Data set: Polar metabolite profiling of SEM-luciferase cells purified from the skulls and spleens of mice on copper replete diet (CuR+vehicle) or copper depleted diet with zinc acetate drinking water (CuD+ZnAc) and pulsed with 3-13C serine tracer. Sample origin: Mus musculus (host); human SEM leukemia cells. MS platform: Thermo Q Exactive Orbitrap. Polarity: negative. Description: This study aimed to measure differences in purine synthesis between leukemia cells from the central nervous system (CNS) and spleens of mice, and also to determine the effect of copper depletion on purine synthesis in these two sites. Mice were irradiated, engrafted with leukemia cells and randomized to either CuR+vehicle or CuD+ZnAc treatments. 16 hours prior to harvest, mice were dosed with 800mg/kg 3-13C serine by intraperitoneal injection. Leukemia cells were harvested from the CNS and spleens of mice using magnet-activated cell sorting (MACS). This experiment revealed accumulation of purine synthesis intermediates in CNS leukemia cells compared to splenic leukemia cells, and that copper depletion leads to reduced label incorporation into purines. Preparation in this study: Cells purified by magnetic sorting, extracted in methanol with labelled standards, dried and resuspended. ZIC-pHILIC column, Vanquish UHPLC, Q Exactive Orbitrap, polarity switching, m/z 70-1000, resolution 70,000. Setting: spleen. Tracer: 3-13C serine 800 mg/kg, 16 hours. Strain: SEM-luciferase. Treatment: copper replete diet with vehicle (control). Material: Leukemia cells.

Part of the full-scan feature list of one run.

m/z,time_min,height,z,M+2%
226.009,3.06,3.6e6,-,-
154.996,3.06,3.0e6,-,-
230.996,3.08,2.5e6,-,-
105.022,3.08,2.3e6,-,-
170.980,3.08,2.0e6,-,-
202.014,3.08,2.0e6,-,-
259.964,3.10,2.6e6,-,-
173.026,3.10,1.7e6,-,-
174.015,3.10,1.7e6,-,-
218.104,3.14,4.4e6,-,-
575.762,3.16,2.6e6,-,-
261.990,3.18,2.6e6,-,-
138.942,3.18,1.8e6,-,-
246.986,3.19,4.4e6,-,-
84.976,3.19,3.5e6,-,-
220.974,3.19,3.2e6,-,-
170.992,3.19,2.4e6,-,-
205.982,3.21,2.8e6,-,-
212.965,3.23,3.1e6,-,-
589.777,3.23,3.1e6,-,-
173.007,3.25,4.1e6,-,-
258.008,3.25,3.8e6,-,-
109.983,3.25,3.3e6,-,-
139.982,3.25,2.5e6,-,-
263.973,3.25,2.2e6,-,-
176.984,3.25,2.1e6,-,-
156.996,3.25,2.1e6,-,-
138.969,3.27,3.9e6,-,-
138.992,3.27,3.6e6,-,-
813.928,3.27,3.5e6,-,-
262.989,3.27,3.1e6,-,-
394.925,3.29,3.3e6,-,-
232.986,3.31,4.0e6,-,-
92.998,3.31,3.8e6,-,-
587.763,3.31,3.1e6,-,-
259.964,3.33,3.1e6,-,-
395.182,3.33,3.1e6,-,-
156.001,3.33,2.3e6,-,-
153.991,3.33,2.1e6,-,-
126.986,3.35,3.9e6,-,-
154.994,3.35,2.7e6,-,-
168.046,3.37,3.3e6,-,-
217.982,3.37,3.0e6,-,-
201.997,3.37,2.2e6,-,-
228.008,3.39,3.7e6,-,-
247.978,3.39,2.3e6,-,-
575.763,3.40,2.8e6,-,-
199.991,3.40,2.1e6,-,-
111.986,3.44,3.0e6,-,-
261.991,3.44,3.0e6,-,-
178.988,3.46,2.7e6,-,-
205.975,3.50,4.0e6,-,-
174.015,3.52,2.7e6,-,-
212.018,3.56,4.1e6,-,-
395.009,3.56,4.0e6,-,-
230.995,3.58,1.9e6,-,-
153.989,3.62,3.2e6,-,-
139.981,3.63,3.4e6,-,-
174.002,3.67,4.6e6,-,-
262.989,3.67,3.4e6,-,-
156.001,3.69,4.1e6,-,-
189.980,3.69,3.1e6,-,-
91.718,3.69,2.9e6,-,-
175.025,3.69,2.0e6,-,-
200.014,3.71,3.5e6,-,-
202.014,3.71,3.1e6,-,-
219.983,3.73,4.5e6,-,-
217.982,3.73,3.1e6,-,-
257.952,3.75,3.6e6,-,-
154.994,3.75,2.5e6,-,-
184.023,3.77,3.6e6,-,-
395.175,3.81,4.5e6,-,-
138.992,3.81,4.1e6,-,-
111.986,3.81,2.4e6,-,-
201.997,3.81,1.9e6,-,-
395.182,3.84,4.2e6,-,-
94.996,3.84,4.1e6,-,-
205.974,3.86,4.3e6,-,-
91.717,3.88,3.2e6,-,-
126.968,3.88,2.7e6,-,-
257.956,3.90,4.5e6,-,-
154.997,3.90,4.0e6,-,-
176.984,3.90,3.6e6,-,-
394.917,3.90,3.1e6,-,-
140.992,3.92,2.7e6,-,-
88.108,3.92,2.0e6,-,-
490.128,3.96,2.3e6,-,-
138.969,3.98,2.8e6,-,-
124.987,4.02,4.1e6,-,-
78.906,4.04,2.3e6,-,-
154.996,4.06,4.6e6,-,-
394.757,4.06,4.5e6,-,-
262.989,4.06,4.2e6,-,-
247.978,4.06,3.8e6,-,-
395.009,4.07,4.1e6,-,-
91.717,4.07,3.1e6,-,-
178.988,4.07,3.1e6,-,-
173.007,4.07,2.8e6,-,-
88.108,4.07,2.4e6,-,-
259.971,4.13,4.2e6,-,-
205.975,4.13,3.9e6,-,-
490.119,4.13,3.0e6,-,-
428.934,4.13,2.8e6,-,-
199.991,4.13,2.1e6,-,-
174.015,4.15,3.4e6,-,-
258.012,4.15,2.9e6,-,-
226.010,4.17,4.6e6,-,-
192.979,4.17,3.6e6,-,-
147.015,4.17,2.4e6,-,-
200.014,4.19,4.2e6,-,-
138.969,4.19,3.1e6,-,-
232.986,4.19,2.9e6,-,-
189.980,4.19,2.7e6,-,-
230.995,4.19,2.5e6,-,-
790.972,4.21,4.2e6,-,-
394.761,4.21,3.5e6,-,-
88.107,4.21,3.4e6,-,-
263.973,4.23,2.3e6,-,-
170.992,4.25,2.7e6,-,-
88.105,4.27,4.2e6,-,-
84.976,4.27,2.8e6,-,-
490.160,4.27,2.6e6,-,-
156.002,4.27,2.1e6,-,-
111.986,4.27,2.0e6,-,-
212.018,4.30,2.9e6,-,-
395.175,4.32,4.6e6,-,-
198.986,4.34,2.9e6,-,-
152.985,4.34,2.6e6,-,-
218.990,4.36,3.4e6,-,-
173.007,4.36,3.3e6,-,-
219.983,4.36,3.1e6,-,-
192.979,4.38,2.6e6,-,-
98.991,4.38,2.3e6,-,-
139.023,4.40,2.3e6,-,-
174.015,4.40,2.0e6,-,-
156.002,4.42,3.2e6,-,-
247.978,4.42,2.6e6,-,-
156.996,4.42,2.5e6,-,-
201.997,4.42,2.0e6,-,-
154.997,4.44,4.3e6,-,-
218.975,4.44,1.6e6,-,-
259.964,4.46,2.6e6,-,-
241.975,4.46,2.5e6,-,-
184.023,4.48,3.4e6,-,-
232.986,4.48,3.3e6,-,-
123.009,4.48,2.7e6,-,-
194.012,4.48,2.6e6,-,-
94.996,4.48,2.5e6,-,-
147.015,4.48,2.3e6,-,-
111.986,4.48,1.6e6,-,-
813.928,4.49,4.1e6,-,-
199.038,4.49,2.2e6,-,-
335.018,4.51,2.4e6,-,-
276.017,4.51,2.2e6,-,-
338.959,4.51,2.0e6,-,-
195.004,4.51,1.8e6,-,-
138.002,4.53,3.6e6,-,-
228.951,4.53,3.4e6,-,-
160.062,4.53,1.9e6,-,-
576.769,4.53,1.8e6,-,-
422.998,4.53,1.8e6,-,-
150.002,4.53,1.6e6,-,-
795.942,4.55,3.0e6,-,-
164.072,4.55,2.6e6,-,-
242.177,4.55,1.4e6,-,-
262.984,4.57,2.5e6,-,-
109.983,4.57,2.4e6,-,-
154.004,4.57,2.3e6,-,-
721.161,4.57,2.2e6,-,-
257.874,4.57,2.1e6,-,-
292.965,4.57,2.1e6,-,-
126.968,4.57,2.0e6,-,-
258.008,4.57,1.5e6,-,-
135.987,4.59,4.6e6,-,-
94.981,4.59,3.6e6,-,-
266.090,4.59,1.5e6,-,-
135.030,4.61,4.4e6,-,-
135.945,4.61,1.5e6,-,-
154.982,4.63,8.3e5,-,-
343.968,4.65,1.5e6,-,-
136.041,4.65,1.4e6,-,-
142.963,4.67,1.9e6,-,-
116.072,4.67,1.8e6,-,-
136.994,4.67,1.5e6,-,-
180.988,4.67,1.3e6,-,-
492.933,4.67,1.1e6,-,-
103.040,4.67,7.5e5,-,-
618.958,4.69,1.8e6,-,-
261.062,4.70,1.1e6,-,-
95.014,4.70,8.3e5,-,-
394.753,4.72,2.4e6,-,-
267.074,4.72,1.4e6,-,-
339.201,4.74,4.4e6,-,-
273.006,4.74,1.4e6,-,-
174.015,4.74,9.9e5,-,-
196.041,4.74,8.9e5,-,-
90.028,4.74,8.6e5,-,-
410.962,4.76,1.6e6,-,-
294.995,4.76,1.2e6,-,-
242.177,4.78,1.2e6,-,-
